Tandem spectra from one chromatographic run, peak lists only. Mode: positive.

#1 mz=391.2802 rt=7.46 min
Ion m/z,norm. int. (%)
355.2591,100
327.2646,85
309.2539,63
215.1768,62
161.1304,61
147.1155,61
201.1614,40
337.2490,39
199.1457,38
213.1611,35
159.1147,34
145.0992,33
133.0996,27
373.2696,22
187.1458,21
149.1307,21
119.0838,20
319.2375,18

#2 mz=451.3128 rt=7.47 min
Ion m/z,norm. int. (%)
141.0644,100
436.3361,69
451.3110,51
414.2949,20
160.0955,19
339.2620,16
391.2893,14
142.0837,12
413.2604,12
437.3415,10
321.2516,9
215.1763,8
449.2448,8
142.0681,8
135.1151,7
109.1004,7
327.2621,7
159.1144,6

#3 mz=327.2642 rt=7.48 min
Ion m/z,norm. int. (%)
254.2437,100
312.2859,61
171.1122,53
215.1758,45
183.1130,44
212.2360,42
153.0704,41
131.0832,39
188.1600,38
129.0673,34
169.0979,33
186.2219,32
181.0952,31
161.0940,26
201.1640,26
143.0842,26
143.0256,25
145.0961,25

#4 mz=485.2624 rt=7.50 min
Ion m/z,norm. int. (%)
162.1109,100
426.1890,14
163.1140,11
366.2592,6
324.1594,6
103.0381,5
427.1939,4
342.1691,4
428.1848,3
367.2633,3
241.1215,2
282.1494,2

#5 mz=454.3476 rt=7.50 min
Ion m/z,norm. int. (%)
436.3369,100
160.0945,34
437.3391,32
142.0852,23
141.0646,17
413.2609,15
336.2859,13
454.3454,11
452.3215,7
378.2958,7
438.3402,7
451.3073,6
143.0897,5
379.2973,4
414.2697,4
161.0965,4
230.1362,3
391.2917,3

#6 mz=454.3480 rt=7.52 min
Ion m/z,norm. int. (%)
436.3378,100
160.0952,29
437.3411,28
142.0854,20
413.2625,13
454.3476,12
141.0646,11
336.2852,9
452.3229,6
278.2457,4
414.2651,4
438.3427,4
376.3148,3
451.3093,3
391.2933,3
107.0860,3
133.1008,3
378.2968,3

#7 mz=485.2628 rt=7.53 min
Ion m/z,norm. int. (%)
162.1112,100
426.1892,17
163.1136,11
366.2580,9
324.1587,6
103.0376,5
342.1704,4
427.1949,4
282.1532,3
133.1022,3
168.0643,3
367.2616,3
343.1707,3
428.1939,2
325.1650,2

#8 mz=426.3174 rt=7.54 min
Ion m/z,norm. int. (%)
308.2558,100
248.2346,22
309.2586,20
249.2384,4
290.2448,3
135.1154,3
136.1101,2
310.2622,2

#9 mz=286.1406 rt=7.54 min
Ion m/z,norm. int. (%)
201.0529,100
135.0434,30
143.0477,26
171.0423,23
115.0537,21
286.1397,16
202.0554,14
173.0575,11
159.0427,9
151.0989,4
172.0450,3
136.0454,3
144.0511,3
117.0679,2
116.0560,2

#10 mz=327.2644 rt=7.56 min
Ion m/z,norm. int. (%)
212.2341,100
254.2449,47
119.0841,46
131.0839,44
130.0759,40
155.0826,38
141.0656,38
105.0690,37
143.0856,36
91.0510,28
181.1003,27
129.0695,26
312.2874,22
197.1314,22
167.0815,21
259.1673,21
252.2278,21
195.1161,20

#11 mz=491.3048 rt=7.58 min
Ion m/z,norm. int. (%)
141.0641,100
491.3055,79
165.0888,26
389.2760,20
154.0954,15
430.3362,14
95.0597,14
159.1150,10
142.0734,10
371.3033,9
431.3262,9
139.0494,9
489.2787,9
187.1483,9
205.1203,9
136.0843,8
189.0246,8
426.3181,8

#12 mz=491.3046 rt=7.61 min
Ion m/z,norm. int. (%)
141.0644,100
491.3026,88
154.0959,23
431.2841,21
142.0653,20
165.0896,17
430.3415,14
95.0605,14
189.0242,12
389.2764,12
489.2750,12
149.1275,10
158.0790,9
242.0402,8
105.0674,8
177.0878,8
185.1350,8
155.0380,8

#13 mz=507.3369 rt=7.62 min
Ion m/z,norm. int. (%)
507.3368,100
171.0747,89
447.3153,20
448.3190,9
172.0770,6
125.0696,5
96.0672,4
180.0962,4
165.0891,4
205.1194,3
107.0867,3
489.3347,3
203.1068,3
95.0601,2
449.3283,2
166.0854,2
411.2810,2
469.2935,2

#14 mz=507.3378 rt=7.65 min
Ion m/z,norm. int. (%)
507.3369,100
171.0749,79
447.3164,23
125.0698,11
448.3224,8
172.0779,7
159.1145,4
469.2834,3
179.0710,3
155.0812,3
215.0966,2
105.0664,2
165.0889,2
199.1142,2
231.1354,2
159.0831,2
222.0849,2
147.1164,2

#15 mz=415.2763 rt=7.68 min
Ion m/z,norm. int. (%)
415.2760,100
357.2741,87
413.2620,66
135.1149,42
159.1137,37
161.1305,35
147.1169,32
187.1433,26
145.0984,23
149.1303,21
133.1001,20
215.1789,20
358.2796,20
201.1588,20
121.0990,19
130.0635,19
301.1498,19
261.1825,19

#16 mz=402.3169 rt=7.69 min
Ion m/z,norm. int. (%)
284.2549,100
224.2347,41
285.2589,13
266.2451,10
225.2380,9
238.2487,6
286.2601,4
98.0952,3
384.3087,3
145.1007,2
210.2189,2
112.1109,2

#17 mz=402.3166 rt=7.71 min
Ion m/z,norm. int. (%)
284.2552,100
224.2348,34
285.2585,18
266.2457,5
238.2494,4
286.2590,4
225.2402,4
98.0960,4
402.3128,3
131.0839,2

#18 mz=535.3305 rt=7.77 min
Ion m/z,norm. int. (%)
535.3306,100
141.0644,76
433.3008,18
475.3119,18
142.0695,12
476.3141,9
533.3346,6
434.3055,5
133.1026,4
533.2944,4
517.3219,4
105.0697,4
119.0830,4
490.3668,4
109.0999,4
486.1805,4
454.3289,4
180.0982,3

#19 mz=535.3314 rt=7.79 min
Ion m/z,norm. int. (%)
535.3308,100
141.0645,82
433.3028,22
475.3105,11
142.0683,9
434.3043,5
309.2543,5
355.2637,4
145.0989,4
533.3552,3
177.1248,3
447.2317,3
516.3654,3
532.3254,3
431.3354,3
187.1104,3
137.0952,3
430.3326,3

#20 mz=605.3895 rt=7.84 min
Ion m/z,norm. int. (%)
401.2477,100
392.2421,82
392.7447,66
401.7481,63
355.2586,58
410.2526,58
309.2550,50
447.2377,35
373.2683,27
402.2510,25
337.2489,24
410.7513,23
605.3870,21
448.2368,20
393.2455,19
429.2265,16
310.2583,15
411.2491,15

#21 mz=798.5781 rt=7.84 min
Ion m/z,norm. int. (%)
391.2800,100
373.2697,87
413.2615,56
355.2591,38
392.2827,24
309.2543,22
374.2730,19
605.3888,16
605.8915,13
410.2543,11
356.2622,9
408.3047,8
337.2480,7
401.2481,7
606.3934,6
401.7506,5
310.2573,5
410.7553,5

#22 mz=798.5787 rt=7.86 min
Ion m/z,norm. int. (%)
391.2798,100
373.2698,97
413.2611,63
355.2590,46
392.2831,26
605.3906,24
374.2728,22
309.2538,20
410.2534,16
605.8896,15
356.2624,11
337.2490,11
408.3046,11
401.2481,10
606.3918,7
410.7562,7
401.7502,5
392.2416,5

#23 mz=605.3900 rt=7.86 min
Ion m/z,norm. int. (%)
401.2480,100
392.2429,73
401.7492,61
410.2539,51
355.2579,42
309.2555,41
392.7437,37
410.7552,37
447.2379,33
373.2695,29
337.2470,21
429.2259,18
411.2127,17
411.2566,12
374.2677,11
605.3879,11
430.2278,11
357.2704,11

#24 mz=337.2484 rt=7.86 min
Ion m/z,norm. int. (%)
278.2453,100
236.2338,42
276.2658,27
161.1000,26
105.0677,25
137.1311,23
279.2499,23
110.0944,23
131.0861,22
149.1339,20
190.0263,19
121.0988,17
95.0838,16
168.0963,16
178.1573,16
185.1303,16
185.1736,16
199.1467,16

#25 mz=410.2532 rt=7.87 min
Ion m/z,norm. int. (%)
309.2540,100
355.2582,94
145.0992,36
215.1764,31
373.2689,30
392.2414,30
310.2577,29
408.3038,26
337.2483,25
356.2641,20
147.1175,19
201.1600,18
374.2692,17
159.1152,17
119.0837,16
149.1312,16
199.1452,15
401.2493,15

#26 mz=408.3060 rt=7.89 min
Ion m/z,norm. int. (%)
309.2540,100
355.2590,71
308.2559,53
132.0637,33
373.2688,32
145.0995,27
337.2466,26
408.3065,26
310.2599,24
356.2621,23
348.2851,20
159.1138,14
215.1756,14
245.1510,14
319.2365,14
149.1308,14
147.1154,13
199.1454,13

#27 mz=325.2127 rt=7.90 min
Ion m/z,norm. int. (%)
129.0687,100
128.0611,68
143.0835,66
117.0696,51
157.0997,48
131.0828,45
119.0843,43
169.0985,42
141.0684,39
171.1147,37
155.0845,33
156.0891,33
105.0698,32
181.0983,31
183.1150,30
145.1009,30
197.1310,28
170.1019,27

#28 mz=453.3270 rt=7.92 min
Ion m/z,norm. int. (%)
141.0643,100
453.3269,70
413.2614,42
393.3052,19
414.2651,11
142.0677,8
394.3111,7
336.2841,7
436.3363,4
116.0708,4
175.1057,4
160.0942,3
145.0987,3
355.2575,3
309.2544,2
435.3143,2
290.2823,2
95.0582,2

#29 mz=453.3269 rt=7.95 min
Ion m/z,norm. int. (%)
141.0643,100
453.3268,69
413.2611,39
393.3055,16
142.0667,8
336.2855,7
414.2648,6
355.2593,6
436.3365,5
160.0938,5
394.3059,5
438.3529,5
145.0987,4
309.2537,4
337.2858,4
116.0702,4
290.2819,3
123.0528,3

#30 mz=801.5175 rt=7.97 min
Ion m/z,norm. int. (%)
413.2614,100
411.2465,98
412.2492,31
414.2646,22
408.3062,14
409.3091,6
415.2622,3
373.2682,3
391.2785,2
431.2703,2

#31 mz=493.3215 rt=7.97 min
Ion m/z,norm. int. (%)
141.0645,100
493.3204,84
165.0888,25
391.2890,15
433.2980,12
142.0662,9
392.2955,6
166.0920,5
215.1763,5
434.3011,4
171.0755,4
490.3257,4
95.0592,3
133.1014,3
161.1321,3
149.1303,3
135.1115,3
179.1006,3

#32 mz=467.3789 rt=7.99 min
Ion m/z,norm. int. (%)
189.1214,100
308.2548,91
130.0848,52
172.0948,37
126.0899,27
174.1109,26
128.1046,20
310.2699,18
320.2883,17
248.2355,17
467.3810,14
465.2775,14
109.0983,13
128.0696,13
413.3065,13
147.1133,12
141.0656,11
132.0622,11

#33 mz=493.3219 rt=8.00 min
Ion m/z,norm. int. (%)
141.0647,100
493.3221,82
165.0891,28
391.2916,19
433.3023,10
142.0677,7
392.2965,4
166.0926,4
171.0731,4
137.0945,3
205.1218,3
135.1149,3
434.3069,3
103.0381,3
172.0772,3
143.0717,3
113.0564,3
490.3337,3

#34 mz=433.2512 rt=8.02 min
Ion m/z,norm. int. (%)
160.0951,100
142.0850,66
433.2511,61
336.2870,27
331.2218,25
287.1973,19
395.2892,18
269.1865,15
159.1157,15
145.1008,15
143.0851,13
101.0586,13
119.0839,12
171.1149,12
377.2764,12
211.1449,11
396.2921,10
225.1610,10

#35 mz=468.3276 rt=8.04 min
Ion m/z,norm. int. (%)
308.2553,100
309.2590,25
248.2339,17
466.3607,4
249.2365,4
262.2503,3
174.1107,3
310.2627,3
136.0612,2
189.1208,2
290.2463,2

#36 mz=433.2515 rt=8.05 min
Ion m/z,norm. int. (%)
160.0955,100
142.0848,75
433.2523,27
336.2863,24
395.2889,12
135.0814,9
331.2203,9
101.0599,8
396.2925,8
145.0978,7
278.2450,7
161.1293,6
100.0741,6
114.0901,6
135.1140,6
169.0970,6
375.2502,6
225.1596,6

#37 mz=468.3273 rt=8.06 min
Ion m/z,norm. int. (%)
308.2555,100
309.2582,22
248.2347,13
262.2497,6
174.1109,4
466.3625,4
310.2626,3
135.1147,3
290.2432,3
249.2384,3
136.0617,2
149.1300,2
136.1102,2

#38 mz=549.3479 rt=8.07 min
Ion m/z,norm. int. (%)
549.3473,100
171.0751,68
447.3175,18
489.3254,8
172.0771,7
448.3178,6
125.0696,4
490.3304,3
103.0380,3
493.2798,3
109.1002,3
165.0909,2
133.1026,2
161.1328,2
547.3745,2
171.1089,2
426.2582,2
173.1315,2

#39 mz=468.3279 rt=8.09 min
Ion m/z,norm. int. (%)
308.2560,100
309.2591,20
248.2347,15
249.2379,3
290.2443,2
135.1159,2

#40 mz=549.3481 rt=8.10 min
Ion m/z,norm. int. (%)
549.3481,100
171.0750,79
447.3170,18
489.3278,11
172.0765,9
448.3208,6
490.3292,5
125.0704,4
113.0583,2
103.0368,2
449.3239,2
173.0771,2
126.0728,2
491.3342,2
96.0652,2
503.3424,2
95.0595,2

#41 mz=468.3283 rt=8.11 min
Ion m/z,norm. int. (%)
308.2561,100
309.2592,19
248.2352,14
249.2382,4
262.2503,3
290.2452,3
135.1161,3
310.2630,2

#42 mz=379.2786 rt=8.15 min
Ion m/z,norm. int. (%)
379.2785,100
278.2482,31
334.2447,28
171.1166,24
236.2363,24
251.1739,21
129.0689,21
119.0854,20
131.0832,19
133.1022,19
169.0992,18
177.1300,17
167.0939,16
377.2641,16
121.1010,15
149.1303,15
141.0657,15
183.1147,14

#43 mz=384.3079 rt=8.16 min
Ion m/z,norm. int. (%)
384.3070,100
132.0638,92
324.2865,44
142.0845,30
284.2548,18
224.2330,13
114.0543,10
133.0651,10
326.2657,9
143.0856,8
236.2328,5
284.2910,5
266.2471,5
147.1137,5
145.1009,5
225.2338,5
116.0678,5
160.1170,4

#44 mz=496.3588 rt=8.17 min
Ion m/z,norm. int. (%)
336.2868,100
337.2901,22
165.0899,15
496.3574,6
338.2899,4
112.0748,3
135.1166,2
236.2347,2
231.1354,2
138.0905,2
100.0753,2
203.1050,2
149.1310,2

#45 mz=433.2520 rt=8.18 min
Ion m/z,norm. int. (%)
433.2521,100
331.2192,39
273.2202,24
160.0965,23
149.1306,17
270.2398,15
142.0848,14
333.2393,13
255.2085,13
105.0681,12
307.1465,12
332.2252,12
375.2481,11
381.3094,11
133.1002,10
145.0988,9
293.1336,9
373.2318,9

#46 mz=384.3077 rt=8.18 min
Ion m/z,norm. int. (%)
132.0641,100
384.3083,79
284.2533,29
324.2881,29
142.0854,26
325.2886,17
364.3123,9
285.2574,9
326.2599,9
224.2335,8
143.0874,7
145.0998,7
133.0663,7
129.0719,6
146.1043,6
114.0541,6
277.2538,6
157.0952,6

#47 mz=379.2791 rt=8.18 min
Ion m/z,norm. int. (%)
379.2789,100
276.2684,35
318.2787,20
91.0512,19
155.0687,18
336.2835,17
110.0677,16
107.0858,16
377.3188,15
278.2415,14
95.0869,13
105.0678,13
364.3162,13
150.1348,12
224.0700,12
163.1071,12
109.1012,12
171.1133,12

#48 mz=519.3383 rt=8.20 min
Ion m/z,norm. int. (%)
141.0651,100
519.3378,80
459.3177,67
517.3467,19
460.3204,19
142.0689,6
123.0538,4
461.3229,3
417.3085,3
501.3275,3

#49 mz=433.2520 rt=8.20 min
Ion m/z,norm. int. (%)
433.2509,100
331.2214,41
270.2375,34
381.3150,28
213.1618,27
375.2478,24
255.2065,19
333.2315,18
131.0830,18
160.0958,16
159.1140,13
141.0651,13
331.2659,11
271.2437,11
225.1655,11
215.1754,10
173.1319,10
201.1631,10

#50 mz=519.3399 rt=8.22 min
Ion m/z,norm. int. (%)
141.0654,100
519.3395,96
417.3078,15
459.3177,11
142.0677,6
418.3112,5
517.3437,4
460.3210,3

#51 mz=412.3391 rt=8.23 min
Ion m/z,norm. int. (%)
412.3385,100
160.0963,69
142.0847,53
312.2869,11
254.2489,8
161.0987,8
184.0932,6
354.3023,5
119.0841,5
114.0925,5
143.0891,5
100.0740,4
161.1304,4
162.1036,4
95.0857,4
145.0981,4
352.3186,4
121.1001,4

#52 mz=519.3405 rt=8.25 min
Ion m/z,norm. int. (%)
141.0658,100
519.3402,76
417.3086,15
142.0681,6
459.3179,5
418.3106,3
95.0600,2

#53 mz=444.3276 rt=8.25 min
Ion m/z,norm. int. (%)
284.2563,100
224.2353,23
285.2593,18
225.2390,6
238.2509,5
266.2453,4
286.2602,3
267.2479,2

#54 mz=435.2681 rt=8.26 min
Ion m/z,norm. int. (%)
435.2676,100
433.2516,27
375.2464,22
213.1604,13
333.2381,12
399.3209,10
331.2191,9
377.2610,9
398.3030,8
336.2858,8
165.0881,8
159.1123,8
255.2050,8
376.2491,7
381.3120,7
417.3061,7
107.0843,7
290.2849,7

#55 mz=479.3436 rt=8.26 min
Ion m/z,norm. int. (%)
322.2710,100
141.0650,99
479.3444,73
165.0897,44
248.2353,27
419.3222,20
241.1146,11
166.0921,11
419.3592,10
477.4007,10
205.1189,9
304.2593,9
477.3270,8
135.1172,8
123.0532,8
323.2746,8
151.0762,8
107.0837,7

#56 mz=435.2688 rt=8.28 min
Ion m/z,norm. int. (%)
435.2677,100
375.2473,30
333.2369,16
433.2533,11
141.0638,10
213.1611,10
357.2714,10
431.2429,9
331.2207,9
377.2640,9
398.3043,8
290.2795,8
334.2375,8
163.1471,7
336.2876,7
413.2361,7
105.0694,7
215.1786,7

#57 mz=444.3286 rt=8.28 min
Ion m/z,norm. int. (%)
284.2563,100
224.2356,31
285.2594,19
238.2508,12
266.2455,5
225.2370,5
286.2617,4
147.1145,3
165.0893,2
107.0843,2

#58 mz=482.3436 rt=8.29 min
Ion m/z,norm. int. (%)
322.2716,100
248.2342,53
141.0643,52
323.2760,32
479.3439,30
480.3477,19
165.0894,19
135.1161,18
304.2580,11
142.0677,9
249.2406,9
119.0852,9
187.1460,7
133.1004,7
109.0993,6
149.1278,6
123.1175,5
134.0964,5

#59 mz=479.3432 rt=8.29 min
Ion m/z,norm. int. (%)
141.0647,100
322.2714,83
479.3434,72
165.0896,58
419.3252,27
248.2350,27
166.0937,21
205.1210,11
133.1010,11
276.2686,11
420.3275,10
419.3600,9
121.0996,9
323.2758,8
477.3985,8
241.1179,7
204.1084,7
95.0600,7

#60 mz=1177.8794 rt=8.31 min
Ion m/z,norm. int. (%)
357.2803,100
358.2816,71
375.2883,52
785.5902,27
786.5922,17
339.2669,16
376.2909,11
359.2832,8
767.5768,6
393.2977,4
787.5944,4
340.2699,4
357.8966,4
768.5800,3
321.2552,2
243.2096,2
195.1366,2

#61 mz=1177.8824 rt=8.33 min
Ion m/z,norm. int. (%)
357.2806,100
358.2818,74
375.2885,50
785.5909,27
339.2672,17
786.5923,16
376.2908,12
359.2836,7
767.5779,5
393.2976,5
357.8971,4
340.2701,4
787.5941,4
768.5809,3
195.1367,2
321.2557,2
243.2101,2

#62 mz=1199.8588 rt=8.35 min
Ion m/z,norm. int. (%)
415.2798,100
416.2824,26
807.5679,14
413.2636,12
433.2901,10
808.5715,7
417.2853,3
434.2943,3
414.2662,3

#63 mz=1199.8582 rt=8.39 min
Ion m/z,norm. int. (%)
415.2801,100
416.2828,24
413.2630,12
807.5683,12
433.2890,10
808.5720,6
417.2847,4
414.2664,3
434.2918,3
809.5730,3

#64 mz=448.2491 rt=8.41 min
Ion m/z,norm. int. (%)
132.0101,100
448.2477,35
402.2423,33
388.2286,22
145.1001,18
131.0859,16
129.0689,14
403.2433,14
133.1006,13
143.0829,11
119.0858,11
192.0313,11
185.1281,11
123.0260,10
342.2228,10
105.0698,10
117.0683,10
107.0859,9

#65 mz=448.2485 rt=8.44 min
Ion m/z,norm. int. (%)
132.0108,100
448.2481,66
388.2264,52
355.2599,33
402.2449,29
171.1174,28
337.2496,25
119.0868,25
145.0985,23
129.0677,22
160.0395,22
107.0861,22
133.1010,22
173.1276,21
356.2649,21
116.0698,20
143.0833,20
192.0315,20

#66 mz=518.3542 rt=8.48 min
Ion m/z,norm. int. (%)
518.3557,100
141.0641,79
472.3506,37
473.3505,18
431.2411,13
459.3153,11
155.0372,11
460.3231,11
189.0252,11
142.0690,10
515.3354,9
156.0737,9
417.3092,8
516.3349,8
110.0712,8
449.2536,8
474.3609,8
113.0167,7

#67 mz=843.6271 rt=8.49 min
Ion m/z,norm. int. (%)
397.3073,100
415.3181,55
398.3106,29
416.3205,13
357.2757,11
448.2472,10
435.2683,7
399.3138,6
449.2528,6
413.3015,4
213.1606,4
417.3224,3
358.2770,3
161.1330,3
201.1593,3
379.2938,3
227.1767,2
339.2671,2

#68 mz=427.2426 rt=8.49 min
Ion m/z,norm. int. (%)
427.2426,100
131.0851,27
195.1369,25
133.0999,13
183.1118,13
357.2889,13
127.0737,13
238.1165,13
350.3070,12
119.0840,12
211.1485,12
253.1934,11
229.1931,11
149.0979,11
159.0900,11
93.0691,11
145.1014,11
159.1138,11

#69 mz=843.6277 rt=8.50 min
Ion m/z,norm. int. (%)
397.3074,100
415.3181,45
398.3117,27
357.2755,17
416.3203,15
435.2676,15
448.2485,11
399.3160,6
358.2802,6
413.2994,5
449.2499,5
436.2749,5
241.1957,4
417.3277,4
396.3002,3
379.2951,3
355.2589,3
450.2455,3

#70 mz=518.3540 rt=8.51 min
Ion m/z,norm. int. (%)
141.0647,100
518.3539,91
472.3489,52
459.3145,15
189.0229,14
473.3498,14
474.3573,13
155.0398,13
515.3297,12
516.3332,11
449.2534,11
156.0744,10
142.0687,8
431.2438,8
445.3348,8
110.0704,8
133.1004,8
123.0802,7

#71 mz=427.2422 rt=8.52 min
Ion m/z,norm. int. (%)
427.2406,100
195.1346,27
133.0994,27
131.0826,25
151.0763,19
157.1019,19
177.1276,19
235.1686,15
312.2891,15
329.1681,15
273.1405,14
193.1247,14
253.1876,13
135.1135,13
161.1334,12
141.1238,12
109.0650,12
121.0991,12

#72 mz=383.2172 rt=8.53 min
Ion m/z,norm. int. (%)
383.2159,100
132.0642,45
163.1460,27
147.1178,20
365.3162,19
175.1476,18
259.1010,17
157.1040,16
173.1304,16
105.0694,16
239.1759,16
123.1166,16
215.1785,15
143.0810,15
155.0692,15
162.1326,13
161.0702,12
135.1183,11

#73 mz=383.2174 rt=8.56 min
Ion m/z,norm. int. (%)
383.2148,100
132.0663,29
365.3148,28
187.1457,19
155.0695,19
238.2509,17
135.1171,15
265.1247,14
213.1752,14
366.3205,14
131.0831,12
367.2199,11
146.0758,11
171.1171,11
109.0998,11
123.1167,11
161.1288,11
313.1991,10

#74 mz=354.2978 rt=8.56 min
Ion m/z,norm. int. (%)
252.2667,100
135.1159,49
161.1306,47
254.2461,46
215.1783,46
133.1007,39
147.1152,39
354.2974,39
119.0843,38
163.1465,35
149.1310,34
247.1664,34
107.0845,30
173.1307,29
212.2356,29
121.0995,26
201.1632,25
236.2353,23

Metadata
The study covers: Homo sapiens, Rattus norvegicus
Acquired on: maXis
Preparation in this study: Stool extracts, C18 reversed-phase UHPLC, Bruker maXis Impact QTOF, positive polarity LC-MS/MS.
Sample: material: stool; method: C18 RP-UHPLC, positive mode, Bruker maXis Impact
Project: Global Stool Dataset - C18-LC-MS/MS Positive polarity
Repository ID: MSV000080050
